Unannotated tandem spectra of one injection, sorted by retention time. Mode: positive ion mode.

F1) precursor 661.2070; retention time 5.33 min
Ion m/z:
73.027 80.054 87.043 89.058 102.066 124.079 133.084 144.075 146.092 155.097 166.087 168.105 177.110 221.137
intensity:
20 17 19 71 51 63 100 16 39 15 13 16 65 18

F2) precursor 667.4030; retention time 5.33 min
Ion m/z:
80.053 89.058 102.066 124.079 133.084 144.075 146.091 155.098 166.089 168.105 177.111 199.123 210.116 221.136
intensity:
18 54 33 64 100 17 39 25 21 18 59 20 18 23

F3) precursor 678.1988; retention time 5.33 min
Ion m/z:
80.053 87.042 89.058 102.066 124.079 133.084 144.075 146.091 155.097 166.086 168.103 177.110 188.102 221.136
intensity:
15 13 54 38 54 100 14 27 19 16 11 51 13 14

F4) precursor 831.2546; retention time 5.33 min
Ion m/z:
89.057 102.065 117.089 124.078 133.084 146.091 155.098 168.105 177.110 199.124 221.137 254.143 265.164 309.190
intensity:
14 26 22 40 100 54 14 38 63 18 22 15 19 12

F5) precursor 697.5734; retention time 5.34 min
Ion m/z:
80.053 87.042 89.059 102.066 117.089 124.079 131.070 133.084 146.092 155.096 166.088 168.106 177.110 199.122
intensity:
13 15 59 40 14 63 14 100 28 24 23 19 65 16

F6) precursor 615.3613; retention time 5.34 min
Ion m/z:
73.026 80.053 87.041 89.058 102.066 124.078 133.084 144.075 155.097 166.088 168.106 177.111 188.100 221.136
intensity:
13 17 13 61 43 43 100 27 19 24 18 77 18 13

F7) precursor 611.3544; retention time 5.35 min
Ion m/z:
80.054 89.059 102.065 124.079 133.084 144.075 146.092 155.096 166.088 177.110 188.101 210.113 221.136 609.338
intensity:
11 57 27 54 100 36 32 16 32 58 17 14 14 12

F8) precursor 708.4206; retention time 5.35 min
Ion m/z:
87.044 89.058 102.066 124.079 133.084 144.076 146.092 155.097 166.088 177.110 188.100 190.117 199.122 221.138
intensity:
16 55 33 44 100 12 28 13 21 66 17 13 17 23

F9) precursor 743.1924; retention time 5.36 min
Ion m/z:
87.043 89.058 102.066 117.089 124.079 133.084 146.092 155.098 166.087 168.106 177.111 188.101 210.117 221.138
intensity:
20 46 18 14 38 100 28 16 19 19 37 14 12 24

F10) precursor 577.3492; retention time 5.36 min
Ion m/z:
73.027 80.053 89.059 102.066 124.080 131.067 133.083 144.074 146.093 166.088 177.110 188.097 221.137 232.126
intensity:
21 16 98 55 24 16 100 22 18 12 25 12 16 13

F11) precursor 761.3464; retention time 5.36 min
Ion m/z:
87.044 89.059 102.066 117.089 124.079 133.083 146.091 155.069 155.097 168.104 177.111 188.101 190.119 221.137
intensity:
17 60 30 17 27 100 33 18 21 22 57 22 17 32

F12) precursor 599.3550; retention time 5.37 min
Ion m/z:
73.029 80.053 87.043 89.058 102.066 124.078 133.084 144.074 146.093 155.096 166.088 177.109 210.115 221.138
intensity:
23 16 27 100 43 45 97 33 37 11 27 59 12 14

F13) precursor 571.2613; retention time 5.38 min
Ion m/z:
80.053 89.058 102.066 117.091 124.078 133.084 144.075 146.092 155.098 166.088 177.110 188.102 221.138 232.127
intensity:
29 77 62 13 55 100 29 46 19 43 73 15 28 13

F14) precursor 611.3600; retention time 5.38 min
Ion m/z:
89.058 102.066 117.089 124.079 133.084 144.075 146.093 155.097 166.088 177.110 188.102 210.115 221.137 609.339
intensity:
54 39 13 38 100 27 35 14 33 49 21 12 16 12

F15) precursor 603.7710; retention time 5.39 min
Ion m/z:
73.027 80.053 89.058 102.065 124.078 133.084 144.075 146.092 155.097 166.088 177.111 188.104 210.115 221.136
intensity:
24 31 72 58 38 100 40 38 25 38 65 20 24 23

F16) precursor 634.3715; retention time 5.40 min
Ion m/z:
89.058 102.066 124.078 133.084 144.074 146.092 155.097 166.089 168.105 177.110 188.100 210.114 221.137 232.128
intensity:
48 29 32 100 21 29 14 19 12 54 16 13 12 12

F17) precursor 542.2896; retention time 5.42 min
Ion m/z:
73.027 80.053 87.041 89.059 102.066 103.040 124.080 133.082 146.091 162.111 163.114 166.089 177.113 483.215
intensity:
11 11 12 30 14 10 20 44 16 100 22 12 20 22

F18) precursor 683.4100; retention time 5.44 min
Ion m/z:
89.058 102.065 124.079 133.084 144.075 146.091 155.096 166.088 177.111 188.102 199.122 210.116 221.135 232.132
intensity:
55 40 40 100 21 28 18 41 53 23 15 14 26 13

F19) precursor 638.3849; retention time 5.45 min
Ion m/z:
87.045 89.058 102.066 124.079 133.084 144.073 146.091 166.087 177.109 188.102 199.123 210.117 221.136 254.141
intensity:
15 42 37 54 100 13 31 20 49 14 11 16 16 11

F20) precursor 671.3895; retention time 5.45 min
Ion m/z:
89.058 102.066 124.079 133.084 144.075 146.093 155.097 166.088 168.105 177.109 188.103 199.121 221.137 254.141
intensity:
46 37 41 100 38 36 29 27 14 61 16 19 23 14

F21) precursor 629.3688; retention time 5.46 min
Ion m/z:
73.027 80.054 89.058 102.066 124.079 133.084 144.074 146.092 166.088 177.112 188.100 221.137 555.166 573.181
intensity:
23 29 100 27 38 95 32 22 25 33 13 19 17 15

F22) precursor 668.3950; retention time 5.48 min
Ion m/z:
87.043 89.058 102.065 124.078 133.084 144.074 146.092 155.096 166.088 168.105 177.111 188.100 199.122 221.137
intensity:
14 41 32 38 100 13 18 17 25 20 72 23 21 16

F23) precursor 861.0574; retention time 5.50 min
Ion m/z:
89.058 124.076 133.082 412.055 417.326 450.004 451.006 456.020 468.013 469.020 486.023 487.024 504.030 861.063
intensity:
7 8 10 11 6 50 12 11 40 13 100 24 8 8

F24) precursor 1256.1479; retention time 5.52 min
Ion m/z:
141.055 155.069 156.072 159.063 191.089 205.104 206.109 331.130 367.165 412.060 434.037 435.043 436.040 543.247
intensity:
5 31 4 5 7 4 8 5 5 5 100 29 7 4

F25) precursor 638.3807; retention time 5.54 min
Ion m/z:
73.027 87.043 89.059 102.065 124.079 133.084 144.074 155.096 166.089 177.111 188.103 190.117 210.116 221.137
intensity:
26 21 55 40 65 100 28 20 27 55 29 18 32 17

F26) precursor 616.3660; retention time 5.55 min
Ion m/z:
73.028 80.053 89.058 102.067 124.079 133.084 144.077 146.093 155.096 166.086 177.110 188.100 221.133 232.133
intensity:
12 11 43 25 32 100 15 21 15 16 36 19 14 12

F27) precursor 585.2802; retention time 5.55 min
Ion m/z:
80.053 89.058 102.066 124.078 133.084 144.075 146.093 155.072 155.097 166.088 177.110 199.119 221.135 232.124
intensity:
16 51 42 37 100 46 35 14 17 35 46 16 24 19

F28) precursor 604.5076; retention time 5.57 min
Ion m/z:
80.052 89.059 102.066 124.079 133.084 144.074 146.093 155.097 166.090 177.111 188.101 221.136 232.129 254.141
intensity:
19 66 26 42 100 43 20 24 27 57 27 34 16 15

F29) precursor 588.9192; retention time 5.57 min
Ion m/z:
73.027 89.058 102.066 124.078 133.084 144.076 146.093 155.096 166.089 168.105 177.109 188.103 254.143 560.808
intensity:
18 54 46 30 100 49 22 25 29 15 52 12 16 13

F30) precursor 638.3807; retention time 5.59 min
Ion m/z:
80.051 89.059 102.066 124.079 133.084 144.076 146.089 155.097 166.089 175.094 177.111 190.116 193.110 221.137
intensity:
18 57 40 45 100 15 19 20 25 11 62 13 11 33

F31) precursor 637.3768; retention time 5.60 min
Ion m/z:
73.026 87.043 89.058 102.066 124.079 133.084 144.076 146.093 155.095 166.087 168.107 177.111 188.100 232.126
intensity:
18 15 65 14 61 100 27 29 30 20 20 72 15 22

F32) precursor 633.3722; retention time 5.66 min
Ion m/z:
73.028 89.059 102.065 124.079 133.083 144.075 146.093 155.099 166.088 177.111 178.114 188.097 210.115 221.138
intensity:
17 58 31 52 100 28 21 22 34 46 16 16 19 19

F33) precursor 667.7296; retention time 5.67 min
Ion m/z:
87.043 89.059 102.066 124.079 133.085 144.075 146.092 166.088 168.106 177.111 188.103 210.117 221.137 254.138
intensity:
11 42 23 38 100 21 21 31 19 48 14 18 11 16

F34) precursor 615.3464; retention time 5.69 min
Ion m/z:
80.052 89.058 102.066 124.079 133.085 144.075 146.090 166.089 168.106 177.110 188.103 190.119 199.124 232.123
intensity:
11 45 18 29 100 24 13 12 21 49 15 18 16 12

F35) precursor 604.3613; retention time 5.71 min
Ion m/z:
73.027 80.054 89.058 102.066 124.079 133.083 144.076 146.093 155.097 166.088 177.111 188.101 193.110 210.115
intensity:
12 29 53 42 34 100 21 23 17 41 61 16 12 15

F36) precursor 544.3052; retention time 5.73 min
Ion m/z:
87.044 89.059 102.090 103.039 124.079 131.073 133.084 135.088 137.059 146.093 162.112 163.115 271.015 485.226
intensity:
9 15 6 15 20 6 25 6 9 6 100 8 6 9

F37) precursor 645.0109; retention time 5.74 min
Ion m/z:
73.027 89.058 102.066 124.078 133.084 144.076 146.092 155.097 166.089 168.103 177.110 188.099 190.115 210.115
intensity:
12 33 34 53 100 16 15 16 22 11 47 24 10 22

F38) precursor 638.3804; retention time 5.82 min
Ion m/z:
80.054 89.058 102.065 124.080 133.083 144.075 146.092 155.097 166.089 168.104 177.111 188.102 190.121 221.138
intensity:
19 42 30 34 100 20 22 18 46 24 62 20 17 17

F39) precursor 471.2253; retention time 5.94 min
Ion m/z:
80.946 89.059 209.075 413.265 414.270 429.225 435.247 436.254 437.248 447.242
intensity:
10 4 5 25 7 4 100 23 6 5

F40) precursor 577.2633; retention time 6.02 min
Ion m/z:
89.059 95.084 124.078 133.084 397.242 398.244 415.252 416.254 433.260 495.207 496.214 497.206 513.220 514.225
intensity:
12 8 8 22 35 7 50 22 14 100 18 12 56 14

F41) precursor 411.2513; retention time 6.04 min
Ion m/z:
305.136 411.249
intensity:
3 100

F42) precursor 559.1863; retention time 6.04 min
Ion m/z:
102.065 121.101 124.079 133.083 140.066 142.936 164.919 166.088 177.109 207.100 209.114 211.087 311.142 445.220
intensity:
9 7 8 19 6 26 100 12 9 7 6 7 6 6

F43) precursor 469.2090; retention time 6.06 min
Ion m/z:
80.947 82.943 131.011 181.082 411.251 412.253 427.213 428.210 433.231 434.236 445.225
intensity:
29 10 6 11 30 14 37 5 100 33 36

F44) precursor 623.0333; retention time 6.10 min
Ion m/z:
89.058 133.085 144.075 331.955 393.969 413.979 415.969 455.989 475.991 477.989 540.007 541.007 558.015 623.031
intensity:
9 9 7 7 21 10 15 18 22 38 100 10 34 99

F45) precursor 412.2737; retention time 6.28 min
Ion m/z:
135.109 149.130 225.908 275.197 321.258 357.276 358.284 397.307
intensity:
9 10 9 12 13 100 12 32

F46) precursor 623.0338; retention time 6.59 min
Ion m/z:
125.991 331.959 351.960 393.967 413.978 415.971 455.989 457.987 475.992 477.988 540.006 541.014 558.017 623.031
intensity:
6 6 9 20 9 10 19 9 17 37 95 14 23 100

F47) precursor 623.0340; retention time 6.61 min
Ion m/z:
289.941 291.936 331.954 351.958 393.968 413.975 415.967 455.988 475.996 477.989 540.006 541.009 558.017 623.032
intensity:
7 6 8 6 18 11 9 11 20 33 87 10 31 100

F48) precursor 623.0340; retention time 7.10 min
Ion m/z:
287.946 309.949 331.952 393.971 413.972 415.972 455.987 475.993 477.988 478.970 540.006 541.009 558.019 623.032
intensity:
4 5 10 12 14 10 15 15 36 5 94 11 36 100

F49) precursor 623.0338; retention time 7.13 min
Ion m/z:
289.945 331.952 351.959 393.968 395.965 413.975 415.971 455.984 475.992 477.990 540.007 541.007 558.015 623.032
intensity:
4 8 6 13 4 11 8 15 18 31 68 10 20 100

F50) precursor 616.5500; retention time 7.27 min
Ion m/z:
89.059 133.086 158.963 166.090 177.112 192.098 210.118 216.924 226.948 232.124 573.200 613.344
intensity:
78 99 32 57 100 32 41 55 40 42 40 44

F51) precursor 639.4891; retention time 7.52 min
Ion m/z:
123.040 279.115 307.151 321.210 322.210 339.220 340.223 345.237 357.231 358.234 359.237 375.241 376.243 639.484
intensity:
4 4 4 25 9 100 21 18 99 22 7 29 5 27

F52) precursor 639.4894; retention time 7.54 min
Ion m/z:
135.001 181.080 210.122 223.097 295.148 321.208 339.220 340.223 345.233 357.230 358.231 375.240 411.249 639.485
intensity:
8 8 11 8 7 35 100 19 25 88 10 22 9 19

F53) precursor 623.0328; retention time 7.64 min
Ion m/z:
289.941 331.950 353.951 393.971 413.981 415.969 455.987 475.993 477.987 478.989 540.006 541.009 558.016 623.032
intensity:
5 15 8 14 10 15 20 19 35 5 97 10 35 100

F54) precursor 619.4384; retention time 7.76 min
Ion m/z:
321.237 331.952 393.970 413.976 415.973 455.985 457.982 475.983 477.988 540.004 541.007 558.013 559.032 619.437
intensity:
6 6 15 10 11 24 6 11 24 100 15 20 7 25

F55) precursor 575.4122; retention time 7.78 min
Ion m/z:
123.038 135.080 144.076 177.111 181.082 315.162 575.413
intensity:
4 6 6 5 5 5 100

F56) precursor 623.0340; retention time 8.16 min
Ion m/z:
177.111 331.951 351.957 393.969 413.974 415.967 455.988 457.981 475.994 477.989 540.005 541.007 558.019 623.033
intensity:
4 7 5 19 7 10 14 8 11 25 83 10 25 100

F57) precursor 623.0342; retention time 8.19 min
Ion m/z:
331.953 372.944 393.969 413.976 415.974 455.987 457.994 475.992 477.988 478.979 540.005 541.013 558.014 623.031
intensity:
8 6 14 9 8 12 6 16 23 6 89 12 34 100

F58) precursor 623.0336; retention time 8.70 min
Ion m/z:
289.940 333.949 351.960 393.968 413.976 415.973 455.984 457.987 475.993 477.987 540.006 541.005 558.017 623.033
intensity:
7 6 8 12 9 10 19 8 14 34 93 12 38 100

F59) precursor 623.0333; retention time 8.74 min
Ion m/z:
289.939 331.952 351.961 393.971 413.974 415.970 455.984 475.996 477.990 478.992 540.005 541.008 558.017 623.031
intensity:
6 6 8 6 9 9 19 14 30 8 79 16 23 100

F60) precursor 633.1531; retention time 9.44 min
Ion m/z:
90.975 123.041 226.949 294.143 294.866 335.180 611.973 631.467 633.152
intensity:
5 5 17 5 9 5 6 5 100

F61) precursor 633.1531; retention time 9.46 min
Ion m/z:
90.973 123.040 137.055 181.084 184.886 197.080 226.879 226.950 321.163 335.219 351.179 362.848 631.485 633.152
intensity:
3 8 4 3 5 3 4 6 4 3 4 5 4 100

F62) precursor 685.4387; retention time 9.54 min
Ion m/z:
123.038 153.053 181.080 216.919 221.118 226.953 237.110 251.123 265.101 269.140 281.131 351.196 683.315 685.436
intensity:
6 4 6 6 5 5 4 5 6 5 5 4 5 100

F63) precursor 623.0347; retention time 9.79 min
Ion m/z:
90.975 123.040 181.082 216.921 331.954 393.967 413.975 455.989 475.990 477.992 540.009 541.010 558.018 623.035
intensity:
8 11 9 8 12 14 12 10 13 40 81 16 24 100

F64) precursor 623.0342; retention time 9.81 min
Ion m/z:
226.949 237.111 331.955 351.963 393.972 415.973 455.992 475.993 477.990 540.009 558.018 559.020 621.437 623.033
intensity:
11 7 7 7 13 11 6 12 19 73 25 6 6 100

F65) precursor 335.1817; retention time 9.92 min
Ion m/z:
69.069 79.053 81.069 83.085 93.069 95.084 97.100 100.075 107.084 109.101 111.080 114.090 121.101 135.116
intensity:
86 40 51 100 59 53 69 40 58 55 50 59 41 69

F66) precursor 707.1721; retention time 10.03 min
Ion m/z:
64.977 123.041 137.057 179.068 181.084 182.087 184.888 200.950 226.956 237.107 293.134 336.927 704.438 707.172
intensity:
7 6 7 7 9 5 6 18 7 5 7 9 8 100

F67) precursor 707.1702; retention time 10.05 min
Ion m/z:
181.083 195.098 197.076 200.951 211.092 216.921 226.957 242.847 267.123 268.976 323.151 703.524 705.366 707.173
intensity:
8 6 7 17 6 6 12 7 6 6 8 6 7 100

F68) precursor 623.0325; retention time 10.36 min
Ion m/z:
80.948 123.040 158.962 216.923 226.954 295.155 323.148 393.977 413.966 415.973 477.992 540.008 558.021 623.038
intensity:
14 26 35 29 18 13 18 24 15 16 29 98 30 100

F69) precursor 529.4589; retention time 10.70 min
Ion m/z:
90.976 123.039 158.964 181.083 193.083 197.078 200.951 226.952 227.089 235.128 237.115 527.251 527.442 529.462
intensity:
21 9 11 8 7 8 15 7 7 6 8 7 11 100

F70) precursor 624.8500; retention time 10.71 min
Ion m/z:
82.945 158.963 181.082 193.085 216.923 218.923 226.951 323.150 476.000 477.993 540.012 558.021 622.034 623.039
intensity:
3 4 3 3 6 3 14 4 4 6 15 9 100 19

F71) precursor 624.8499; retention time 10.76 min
Ion m/z:
90.976 123.040 158.966 200.953 216.924 226.951 251.127 477.987 540.012 622.035 623.040
intensity:
4 5 8 5 13 9 5 5 13 100 21

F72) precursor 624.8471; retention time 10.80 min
Ion m/z:
123.044 137.057 158.963 179.066 216.923 226.952 237.109 352.904 477.995 540.011 558.022 622.037 623.041
intensity:
6 5 5 3 13 11 4 4 4 13 4 100 19

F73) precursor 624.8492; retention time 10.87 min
Ion m/z:
90.977 123.041 137.056 158.965 193.083 200.953 216.923 226.951 237.110 477.993 540.015 558.019 622.036 623.038
intensity:
4 6 6 10 3 4 5 9 3 5 9 7 100 17

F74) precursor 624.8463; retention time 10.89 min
Ion m/z:
123.042 158.966 197.082 200.953 216.922 226.952 477.997 540.013 558.023 621.973 622.037 623.040
intensity:
4 7 3 4 8 13 4 7 5 4 100 15

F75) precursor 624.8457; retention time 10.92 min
Ion m/z:
90.976 158.966 181.083 200.957 216.923 226.953 227.954 455.996 477.994 540.011 558.035 622.036 623.041
intensity:
7 9 6 5 9 13 3 6 3 13 4 100 21

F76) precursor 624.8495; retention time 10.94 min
Ion m/z:
137.057 158.963 226.952 476.000 477.995 540.013 558.017 622.036 623.042
intensity:
3 5 14 3 4 12 4 100 13

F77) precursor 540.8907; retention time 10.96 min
Ion m/z:
123.041 137.056 158.965 200.953 201.957 216.923 226.952 282.286 295.156 311.149 336.929 337.938 351.179 539.290
intensity:
8 7 10 100 9 15 17 11 11 9 21 7 7 29

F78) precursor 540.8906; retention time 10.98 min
Ion m/z:
123.042 137.058 181.084 195.098 200.953 201.957 226.953 237.112 282.281 295.155 299.304 336.930 351.177 539.282
intensity:
11 15 11 13 100 11 18 12 12 15 11 42 12 28

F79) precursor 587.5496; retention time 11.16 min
Ion m/z:
83.059 90.975 121.061 123.042 181.083 190.929 193.086 197.078 200.951 216.924 218.923 226.952 253.109 309.173
intensity:
42 47 44 60 56 53 43 42 100 46 43 92 48 43

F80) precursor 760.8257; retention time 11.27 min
Ion m/z:
123.042 158.967 200.952 216.924 218.920 226.954 296.162 352.905 354.902 355.173 362.940 420.894 757.398 757.618
intensity:
9 24 16 37 11 100 9 22 9 8 9 18 9 11

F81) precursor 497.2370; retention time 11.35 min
Ion m/z:
83.058 90.977 107.969 123.043 137.061 158.965 162.999 179.071 223.097 226.954 235.134 253.111 295.117 495.263
intensity:
9 59 8 20 8 100 7 14 11 51 9 7 7 8

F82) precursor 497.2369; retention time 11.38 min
Ion m/z:
80.949 90.976 123.040 137.059 158.964 179.068 181.083 226.953 235.098 235.133 237.113 265.107 295.157 318.797
intensity:
9 62 16 7 100 8 13 52 7 9 15 13 9 10

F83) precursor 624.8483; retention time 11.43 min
Ion m/z:
123.040 158.967 181.083 216.925 218.923 226.955 352.903 393.982 540.018 622.038 623.047 623.346
intensity:
4 9 3 9 5 17 4 4 12 100 19 3

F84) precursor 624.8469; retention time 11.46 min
Ion m/z:
90.977 123.043 158.965 200.950 216.925 218.919 226.954 413.971 477.995 540.011 541.017 558.031 622.038 623.046
intensity:
7 7 4 5 13 5 22 4 3 13 4 6 100 18

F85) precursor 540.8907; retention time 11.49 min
Ion m/z:
64.978 123.041 181.085 200.954 211.094 223.096 226.958 235.133 237.118 239.096 251.128 336.932 538.329 539.284
intensity:
7 19 12 100 8 12 19 10 14 9 8 26 12 17

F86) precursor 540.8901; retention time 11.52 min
Ion m/z:
123.042 124.047 158.965 181.091 197.081 200.953 216.927 284.301 295.153 336.932 404.920 538.259 539.251 539.287
intensity:
25 11 10 11 17 100 10 12 13 32 15 12 16 18

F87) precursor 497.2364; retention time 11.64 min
Ion m/z:
90.977 123.042 132.986 158.965 193.086 195.100 221.115 226.954 237.111 253.105 291.156 295.163 318.797 369.192
intensity:
78 17 10 100 20 7 7 39 15 7 7 8 10 9

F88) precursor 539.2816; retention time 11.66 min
Ion m/z:
64.978 90.977 123.042 158.964 181.086 200.955 209.080 221.115 226.956 235.097 237.112 251.131 256.271 537.322
intensity:
13 10 12 13 22 100 9 11 9 9 18 10 16 9

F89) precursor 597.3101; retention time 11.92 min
Ion m/z:
64.976 123.042 137.059 158.964 179.070 181.086 190.923 193.089 195.102 200.954 221.117 221.154 226.955 326.903
intensity:
12 6 9 15 11 8 9 10 17 100 8 8 32 18

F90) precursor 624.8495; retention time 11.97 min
Ion m/z:
137.060 158.966 216.926 218.921 226.955 237.113 352.906 478.003 540.018 558.033 622.041 623.041
intensity:
4 7 9 3 12 3 3 6 6 3 100 16

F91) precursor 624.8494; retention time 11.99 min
Ion m/z:
90.978 123.041 158.965 193.085 200.957 216.927 218.923 226.955 253.110 279.126 477.998 540.019 622.041 623.048
intensity:
6 6 8 5 8 10 8 30 5 5 4 11 100 14

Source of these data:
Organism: Homo sapiens
Instrument: maXis
Material: feces
Clinical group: Crohn's disease
Project: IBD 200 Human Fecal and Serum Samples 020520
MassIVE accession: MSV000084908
